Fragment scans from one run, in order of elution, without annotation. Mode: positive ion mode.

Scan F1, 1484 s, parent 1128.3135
(355.069 100)
(429.088 90)
(1128.311 84)
(221.084 41)
(281.052 35)
(430.088 30)
(503.105 28)
(356.071 26)
(295.102 24)
(1112.281 16)
(357.066 13)
(282.050 11)
(369.121 11)
(577.124 10)
(1113.282 10)
(431.084 9)
(1111.291 9)
(504.107 8)

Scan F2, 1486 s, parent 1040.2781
(355.071 100)
(429.084 72)
(1040.276 64)
(221.083 58)
(281.049 56)
(503.109 41)
(430.090 27)
(504.108 27)
(356.069 25)
(416.068 16)
(431.087 14)
(433.079 10)
(313.232 9)
(370.119 9)
(1024.282 9)
(505.106 8)
(410.334 8)
(725.160 8)

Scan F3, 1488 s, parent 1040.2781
(1040.278 100)
(355.069 92)
(503.103 71)
(295.102 64)
(356.069 54)
(429.089 52)
(221.083 51)
(357.068 43)
(370.122 36)
(281.051 33)
(430.086 32)
(577.128 22)
(147.063 21)
(504.106 19)
(222.086 16)
(341.056 16)
(171.135 13)
(73.047 13)

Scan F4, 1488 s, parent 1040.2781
(221.083 100)
(355.068 71)
(281.050 63)
(341.017 50)
(356.069 41)
(415.035 27)
(282.050 26)
(429.086 26)
(147.066 20)
(503.104 18)
(73.047 17)
(295.101 17)
(222.085 17)
(207.031 14)
(357.068 12)
(343.016 12)
(266.998 10)
(504.111 10)

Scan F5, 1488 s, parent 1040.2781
(221.083 100)
(73.047 75)
(147.065 66)
(281.049 60)
(341.017 47)
(207.032 34)
(266.998 27)
(355.069 23)
(356.073 19)
(148.068 17)
(282.052 17)
(222.085 15)
(208.030 15)
(326.965 13)
(400.983 12)
(342.015 11)
(283.051 9)
(150.046 8)

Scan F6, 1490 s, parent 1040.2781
(355.068 100)
(221.083 79)
(281.050 75)
(341.017 52)
(356.071 37)
(147.066 27)
(73.047 19)
(283.046 19)
(430.093 19)
(429.087 18)
(415.032 16)
(282.053 15)
(342.018 15)
(295.102 13)
(343.014 11)
(207.031 11)
(357.069 11)
(223.078 11)

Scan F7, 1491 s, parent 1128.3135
(221.084 100)
(73.047 89)
(281.051 80)
(147.066 79)
(341.017 61)
(355.070 54)
(207.031 41)
(266.999 27)
(342.017 23)
(282.051 16)
(222.085 12)
(326.965 12)
(283.049 12)
(356.071 12)
(208.034 11)
(343.016 10)
(223.086 10)
(415.036 10)

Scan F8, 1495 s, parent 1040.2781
(355.067 100)
(1040.279 53)
(221.083 32)
(429.086 27)
(503.103 27)
(281.050 26)
(356.069 25)
(295.103 19)
(430.084 11)
(357.068 9)
(505.103 9)
(504.104 8)
(147.065 8)
(358.066 8)
(296.098 7)
(341.018 6)
(281.087 6)
(370.129 5)

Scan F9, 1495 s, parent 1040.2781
(355.069 100)
(281.051 82)
(221.083 60)
(341.016 33)
(356.071 26)
(282.051 20)
(147.065 20)
(207.031 19)
(415.035 17)
(357.064 16)
(223.082 16)
(295.101 16)
(283.048 14)
(503.109 13)
(73.046 12)
(429.090 11)
(430.090 10)
(431.086 9)

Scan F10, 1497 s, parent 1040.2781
(355.069 100)
(1040.280 69)
(281.050 60)
(221.084 45)
(356.073 42)
(429.087 32)
(503.103 24)
(430.089 14)
(504.105 14)
(147.065 12)
(357.071 12)
(432.133 11)
(416.032 10)
(281.086 9)
(443.133 8)
(572.477 8)
(296.105 8)
(341.012 8)

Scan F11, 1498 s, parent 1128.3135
(73.047 100)
(221.084 80)
(281.051 76)
(341.017 64)
(147.065 63)
(207.032 45)
(266.998 34)
(355.070 30)
(222.084 19)
(282.052 17)
(342.017 15)
(356.069 12)
(400.982 12)
(208.032 10)
(74.048 9)
(267.998 9)
(429.085 9)
(415.038 8)

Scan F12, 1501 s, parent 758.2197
(758.221 100)
(503.106 98)
(355.067 63)
(281.050 57)
(295.101 48)
(429.088 45)
(282.052 39)
(147.065 33)
(415.033 30)
(59.049 29)
(504.106 29)
(505.100 26)
(431.089 21)
(283.053 21)
(301.271 18)
(430.085 15)
(240.097 15)
(506.107 14)

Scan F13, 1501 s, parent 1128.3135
(355.069 100)
(1128.314 95)
(429.088 91)
(281.050 40)
(430.087 35)
(356.070 26)
(503.103 23)
(221.082 22)
(1113.288 19)
(504.107 18)
(357.069 14)
(579.118 14)
(73.047 14)
(431.087 12)
(369.123 11)
(651.144 10)
(577.124 10)
(1114.284 10)

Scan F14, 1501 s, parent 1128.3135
(221.083 100)
(73.047 98)
(147.066 88)
(281.050 85)
(341.017 75)
(355.068 58)
(207.031 58)
(266.998 28)
(342.016 17)
(356.071 16)
(222.086 14)
(415.036 14)
(400.982 14)
(343.013 12)
(282.051 12)
(148.067 11)
(357.067 11)
(326.965 10)

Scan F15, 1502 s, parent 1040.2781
(355.069 100)
(1040.280 44)
(281.050 30)
(503.107 29)
(221.084 28)
(429.090 27)
(356.074 21)
(430.089 21)
(295.103 16)
(283.048 14)
(358.073 13)
(149.041 13)
(504.106 11)
(341.017 11)
(222.086 10)
(1034.144 9)
(341.048 6)
(369.128 6)

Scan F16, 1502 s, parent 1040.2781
(355.069 100)
(281.049 98)
(221.084 55)
(341.018 41)
(222.082 35)
(282.052 34)
(147.065 33)
(429.088 26)
(356.073 26)
(357.068 23)
(207.031 23)
(503.106 19)
(430.088 16)
(326.965 16)
(73.047 16)
(343.015 12)
(416.032 12)
(223.080 12)

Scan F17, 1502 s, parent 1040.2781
(73.047 100)
(281.049 70)
(147.065 54)
(341.017 45)
(221.083 37)
(207.032 26)
(355.069 25)
(342.017 22)
(282.051 21)
(326.965 19)
(222.085 18)
(356.067 17)
(266.997 15)
(74.049 9)
(343.014 8)
(140.105 8)
(58.022 7)
(415.037 7)

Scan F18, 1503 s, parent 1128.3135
(355.070 100)
(1128.314 95)
(429.089 75)
(221.084 47)
(281.053 38)
(356.070 38)
(295.103 33)
(503.105 26)
(504.107 22)
(578.123 13)
(577.121 11)
(431.086 11)
(578.510 10)
(430.088 10)
(1112.291 10)
(651.146 10)
(653.138 9)
(370.125 9)

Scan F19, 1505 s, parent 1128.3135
(1128.310 100)
(429.088 86)
(355.069 85)
(221.083 48)
(281.050 40)
(295.102 30)
(356.070 25)
(503.106 24)
(430.090 23)
(369.121 15)
(431.085 15)
(504.108 15)
(651.137 12)
(283.047 10)
(451.812 9)
(297.094 8)
(446.121 8)
(505.098 8)

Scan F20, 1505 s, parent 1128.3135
(355.069 100)
(221.084 85)
(429.087 71)
(281.050 61)
(341.016 32)
(147.065 31)
(356.070 30)
(357.065 28)
(295.101 28)
(207.031 27)
(430.087 27)
(431.085 25)
(503.104 22)
(282.052 17)
(73.046 16)
(415.036 14)
(283.048 13)
(222.085 11)

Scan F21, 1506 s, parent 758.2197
(281.050 100)
(503.106 63)
(758.217 62)
(221.083 59)
(429.086 53)
(504.104 45)
(415.035 42)
(505.104 39)
(355.070 29)
(283.047 28)
(282.051 24)
(341.020 20)
(431.094 18)
(222.088 12)
(445.118 12)
(444.133 10)
(734.389 10)
(706.482 10)

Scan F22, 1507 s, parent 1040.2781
(281.051 100)
(355.069 84)
(341.018 46)
(429.089 45)
(282.052 36)
(207.031 35)
(147.065 33)
(221.084 24)
(431.087 23)
(356.073 21)
(342.020 20)
(283.043 20)
(430.089 18)
(222.087 16)
(415.035 14)
(489.055 13)
(357.066 13)
(343.013 13)

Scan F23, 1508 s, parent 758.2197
(281.049 100)
(73.046 81)
(341.016 73)
(221.084 55)
(147.065 42)
(223.064 26)
(342.014 22)
(415.037 21)
(355.068 18)
(282.051 14)
(343.010 12)
(327.970 9)
(208.032 9)
(283.052 8)
(266.995 8)
(207.035 8)
(677.445 8)
(358.064 8)

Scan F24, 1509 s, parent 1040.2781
(355.067 100)
(429.086 56)
(1040.276 55)
(281.048 47)
(503.105 38)
(505.108 33)
(295.101 28)
(221.083 17)
(357.064 17)
(356.069 16)
(504.111 13)
(577.122 13)
(222.090 12)
(578.121 11)
(430.088 10)
(506.099 8)
(417.032 7)
(643.631 7)

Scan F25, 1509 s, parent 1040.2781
(355.069 100)
(281.050 95)
(221.083 69)
(147.065 48)
(415.035 39)
(429.084 35)
(73.046 29)
(430.087 29)
(295.104 17)
(282.056 16)
(266.997 15)
(222.084 14)
(356.072 11)
(207.034 11)
(432.088 9)
(343.016 9)
(342.014 9)
(504.104 8)

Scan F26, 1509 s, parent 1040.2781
(73.047 100)
(147.066 69)
(281.051 61)
(221.086 55)
(282.051 33)
(207.032 32)
(341.015 23)
(74.049 23)
(355.070 22)
(343.012 19)
(267.001 15)
(222.090 15)
(326.960 12)
(415.033 11)
(400.984 11)
(207.066 11)
(208.033 8)
(401.982 7)

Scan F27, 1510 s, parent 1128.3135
(1128.311 100)
(355.069 95)
(429.088 94)
(221.084 58)
(430.089 53)
(281.050 44)
(356.069 41)
(506.103 22)
(577.122 22)
(431.086 20)
(503.108 19)
(357.069 17)
(504.100 16)
(75.044 16)
(1113.289 16)
(1097.246 14)
(491.059 10)
(369.118 9)

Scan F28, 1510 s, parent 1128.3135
(355.069 100)
(221.084 68)
(281.051 64)
(429.087 55)
(207.032 39)
(356.070 36)
(431.087 32)
(341.016 31)
(430.087 25)
(147.066 21)
(357.069 16)
(415.035 16)
(266.999 15)
(295.102 14)
(503.105 13)
(282.050 12)
(342.018 11)
(416.037 10)

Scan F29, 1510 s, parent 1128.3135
(73.047 100)
(207.032 71)
(221.084 64)
(281.051 64)
(341.017 63)
(147.065 60)
(355.070 35)
(356.070 29)
(282.051 29)
(222.084 26)
(342.016 17)
(357.069 14)
(266.997 12)
(267.999 11)
(475.004 8)
(326.964 7)
(81.069 7)
(221.051 6)

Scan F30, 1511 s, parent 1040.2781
(355.071 100)
(356.068 42)
(429.090 33)
(503.103 32)
(281.050 29)
(221.082 25)
(1040.281 22)
(369.117 17)
(357.067 17)
(430.087 17)
(578.129 16)
(295.100 13)
(504.103 11)
(416.039 9)
(417.032 9)
(577.131 9)
(489.090 8)
(431.079 7)

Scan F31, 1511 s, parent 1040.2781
(281.050 100)
(355.069 74)
(221.084 53)
(429.090 47)
(73.047 39)
(341.019 32)
(356.069 31)
(415.033 28)
(342.019 27)
(369.118 23)
(267.000 22)
(326.978 20)
(295.102 20)
(147.068 19)
(357.066 19)
(207.031 18)
(417.035 18)
(503.107 13)

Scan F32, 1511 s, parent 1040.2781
(73.047 100)
(221.083 66)
(147.065 50)
(341.017 47)
(281.051 40)
(355.071 29)
(282.050 23)
(266.998 23)
(400.982 18)
(207.034 16)
(357.069 14)
(342.020 14)
(148.066 13)
(283.047 10)
(326.965 10)
(265.018 9)
(149.064 8)
(356.069 8)

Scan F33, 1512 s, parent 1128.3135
(355.069 100)
(1128.317 46)
(281.051 46)
(429.090 45)
(221.086 45)
(430.088 22)
(356.068 20)
(503.108 19)
(207.031 13)
(431.087 12)
(1112.285 11)
(432.082 10)
(505.102 10)
(282.056 9)
(295.103 9)
(370.124 8)
(504.111 8)
(147.064 8)

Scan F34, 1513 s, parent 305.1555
(305.155 100)
(222.159 15)
(121.098 14)
(163.123 14)
(291.131 11)
(205.119 9)
(289.227 9)
(207.126 9)
(124.088 8)

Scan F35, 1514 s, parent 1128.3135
(221.084 100)
(355.070 95)
(281.051 88)
(429.089 72)
(207.032 43)
(73.047 42)
(356.071 32)
(295.102 32)
(341.020 31)
(415.036 28)
(430.089 25)
(283.047 24)
(489.055 23)
(147.065 21)
(503.104 20)
(357.067 18)
(282.052 17)
(504.106 13)

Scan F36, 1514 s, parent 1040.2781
(355.070 100)
(221.084 56)
(281.049 49)
(266.998 33)
(357.067 26)
(73.046 24)
(341.015 23)
(429.086 21)
(356.070 20)
(415.037 17)
(282.050 16)
(343.012 14)
(89.061 13)
(74.051 13)
(369.121 11)
(431.083 11)
(295.100 10)
(342.016 9)

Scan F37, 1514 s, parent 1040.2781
(73.047 100)
(221.084 50)
(147.064 46)
(341.017 31)
(282.051 30)
(342.018 27)
(355.068 21)
(266.999 20)
(343.017 19)
(222.086 18)
(281.049 16)
(207.032 13)
(296.101 10)
(356.072 10)
(74.045 9)
(149.061 9)
(133.014 8)
(327.965 8)

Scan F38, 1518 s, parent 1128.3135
(355.069 100)
(281.050 89)
(221.083 70)
(429.088 47)
(341.016 28)
(147.066 25)
(356.070 25)
(282.052 25)
(295.100 24)
(430.090 23)
(207.032 22)
(357.070 21)
(222.086 19)
(431.089 18)
(223.087 17)
(296.102 16)
(489.048 16)
(415.034 15)

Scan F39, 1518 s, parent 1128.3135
(221.084 100)
(147.065 93)
(73.047 92)
(355.068 71)
(341.018 59)
(207.032 58)
(281.049 37)
(342.018 28)
(282.053 25)
(356.068 21)
(222.087 17)
(267.999 16)
(343.012 15)
(283.048 14)
(430.085 14)
(324.983 14)
(357.066 12)
(267.000 12)

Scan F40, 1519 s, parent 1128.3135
(355.068 100)
(221.083 85)
(429.090 58)
(147.065 48)
(281.051 43)
(295.102 41)
(430.088 36)
(341.018 34)
(207.032 29)
(342.020 28)
(357.067 27)
(222.081 21)
(296.105 20)
(503.105 20)
(356.068 19)
(369.123 16)
(280.989 14)
(282.051 13)

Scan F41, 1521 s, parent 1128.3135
(221.084 100)
(429.088 63)
(356.069 59)
(281.051 58)
(147.065 58)
(355.068 52)
(341.018 30)
(296.098 26)
(430.089 21)
(295.102 20)
(431.085 17)
(207.032 16)
(415.036 12)
(371.110 11)
(800.967 11)
(283.049 10)
(621.773 9)
(222.085 8)

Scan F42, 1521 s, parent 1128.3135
(221.084 100)
(281.052 89)
(73.047 67)
(147.066 50)
(341.017 48)
(207.031 37)
(326.963 31)
(355.070 29)
(415.034 18)
(57.070 16)
(267.001 15)
(343.017 13)
(148.068 13)
(432.082 12)
(325.983 12)
(248.983 10)
(849.562 8)
(342.013 8)

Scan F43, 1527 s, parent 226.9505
(90.977 100)
(82.065 29)
(124.087 20)
(210.049 18)
(107.061 10)
(149.928 10)
(202.106 9)
(189.116 8)
(212.162 6)

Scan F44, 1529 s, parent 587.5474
(587.554 100)
(309.164 29)
(90.976 29)
(57.033 19)
(158.962 13)
(249.915 7)
(107.012 4)

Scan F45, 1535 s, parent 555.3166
(141.113 100)
(456.237 58)
(406.268 41)
(242.768 35)
(265.147 31)
(457.236 30)
(142.119 29)
(226.949 28)
(397.191 20)
(435.787 19)
(135.077 19)
(458.240 16)
(283.265 14)
(457.511 11)
(492.225 11)
(120.087 9)
(309.222 7)

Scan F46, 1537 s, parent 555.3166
(141.114 100)
(125.085 34)
(497.264 23)
(327.197 19)
(457.241 18)
(175.133 16)
(133.085 16)
(98.071 15)
(117.090 14)
(110.059 12)
(472.285 9)
(237.111 8)
(541.403 6)
(414.841 3)

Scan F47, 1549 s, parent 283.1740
(89.059 100)
(266.138 56)
(199.899 33)
(254.839 22)
(266.189 14)

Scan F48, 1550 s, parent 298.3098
(298.307 100)
(272.163 82)
(165.875 61)
(252.871 61)
(133.102 49)
(157.109 46)
(100.111 40)
(180.868 39)
(255.176 38)
(280.128 30)
(224.950 28)
(153.094 25)
(210.848 15)
(272.140 14)
(192.799 10)
(181.873 4)

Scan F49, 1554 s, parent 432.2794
(254.831 100)
(392.206 70)
(232.830 69)
(133.086 63)
(119.084 59)
(149.023 53)
(353.822 45)
(389.781 45)
(321.140 35)
(407.836 35)
(359.878 29)
(257.827 16)
(133.159 10)

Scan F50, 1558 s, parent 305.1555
(305.155 100)
(90.977 59)
(244.832 40)
(202.867 30)
(270.241 29)
(231.114 28)
(240.857 24)
(278.043 11)
(170.094 8)

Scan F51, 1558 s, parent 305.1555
(110.961 100)
(72.081 96)
(179.093 95)
(139.886 50)
(158.094 30)
(186.830 28)
(144.865 25)
(190.847 24)
(112.901 24)
(169.872 22)
(139.916 22)
(140.916 3)

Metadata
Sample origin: Tolypocladium inflatum
Mass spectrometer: 6545 Q-TOF LC/MS
Preparation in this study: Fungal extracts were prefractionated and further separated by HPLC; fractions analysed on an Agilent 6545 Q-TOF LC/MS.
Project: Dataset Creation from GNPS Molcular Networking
